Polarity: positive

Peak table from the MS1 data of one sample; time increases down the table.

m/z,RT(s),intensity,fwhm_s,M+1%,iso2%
123.954,557,3.0e1,13,-,-
125.959,557,3.0e1,13,-,-
466.217,558,5.8e1,15,-,-
267.121,559,6.1e1,6,-,-
111.985,560,3.7e1,5,-,-
409.152,562,4.6e1,4,-,-
486.089,562,4.1e1,11,-,-
153.949,563,4.4e1,13,-,-
151.950,565,5.8e1,24,-,-
425.133,566,3.2e1,5,-,-
169.977,566,3.0e1,7,-,-
281.096,567,3.1e1,5,-,-
154.987,567,4.5e1,8,-,-
267.118,568,6.1e1,7,-,-
242.280,572,4.8e1,22,-,-
151.947,575,5.1e1,4,-,-
154.986,577,4.8e1,11,-,-
139.989,578,3.3e1,7,-,-
128.950,580,6.4e1,10,-,-
121.958,580,4.1e1,64,-,-
182.960,580,4.1e1,3,-,-
158.001,584,9.9e1,88,-,-
128.950,585,6.4e1,24,-,-
139.986,587,3.3e1,6,-,-
111.982,590,4.1e1,41,-,-
153.946,591,4.2e1,4,-,-
102.011,596,3.2e1,20,-,-
171.988,596,3.5e1,16,-,-
139.985,597,3.3e1,6,-,-
121.960,598,3.6e1,3,-,-
125.954,598,3.1e1,9,-,-
191.177,599,9.1e1,27,-,-
135.115,600,9.6e1,25,14,-
337.229,600,8.0e1,10,-,-
297.237,600,5.4e1,15,-,-
209.188,600,4.7e1,18,-,-
346.290,600,1.4e2,24,23,-
337.232,600,8.2e1,5,24,-
347.289,600,3.2e1,13,-,-
153.950,602,4.9e1,38,-,-
102.014,602,3.4e1,4,-,-
128.950,604,7.0e1,68,-,-
121.957,604,4.3e1,7,-,-
381.257,605,7.8e1,12,-,-
337.228,605,6.8e1,21,-,-
341.263,605,4.7e1,4,28,-
390.315,606,1.0e2,10,29,-
341.268,606,4.2e1,6,32,-
169.973,607,3.2e1,10,-,-
139.988,607,4.0e1,6,-,-
153.951,611,4.8e1,7,-,-
253.214,612,3.7e1,8,-,-
390.317,612,7.9e1,6,-,-
141.959,612,6.6e1,13,-,-
171.990,613,3.3e1,12,-,-
297.237,614,3.8e1,6,-,-
341.263,614,3.4e1,6,-,-
141.920,614,3.0e1,44,-,-
354.279,617,6.4e1,15,-,-
154.987,617,4.3e1,25,-,-
139.926,618,3.1e1,12,-,-
121.957,619,4.3e1,16,-,-
139.986,619,3.3e1,12,-,-
346.291,624,8.3e1,22,-,-
354.277,626,5.7e1,12,-,-
141.956,626,4.8e1,4,18,-
153.951,626,5.0e1,14,-,-
381.256,627,6.0e1,8,-,-
376.294,628,4.1e1,7,-,-
151.949,631,6.1e1,71,-,-
141.959,631,5.8e1,4,-,-
390.313,631,6.7e1,4,-,-
376.302,632,3.9e1,11,-,-
171.987,633,3.5e1,26,-,-
135.116,634,4.6e1,9,-,-
390.318,635,5.6e1,4,-,-
390.312,636,5.6e1,12,-,-
381.255,636,4.7e1,13,-,-
153.949,636,5.4e1,14,-,-
141.960,639,6.2e1,6,-,-
337.229,640,3.1e1,4,16,-
186.957,640,6.8e1,15,-,-
158.960,641,1.6e2,93,-,-
139.927,641,3.4e1,5,-,-
354.282,641,5.4e1,7,-,-
111.978,644,3.4e1,5,-,-
354.278,645,5.4e1,16,-,-
182.956,645,5.3e1,6,-,-
354.283,646,5.6e1,3,-,-
184.984,647,3.5e1,19,-,-
186.957,649,8.2e1,13,-,-
141.958,650,6.3e1,11,-,-
171.983,650,3.2e1,18,-,-
111.982,651,3.1e1,33,-,-
153.950,652,5.0e1,10,-,-
200.199,652,3.1e1,19,-,-
141.920,653,3.6e1,8,-,-
182.949,653,3.4e1,3,-,-
115.965,655,3.2e1,16,-,-
154.985,655,3.1e1,5,-,-
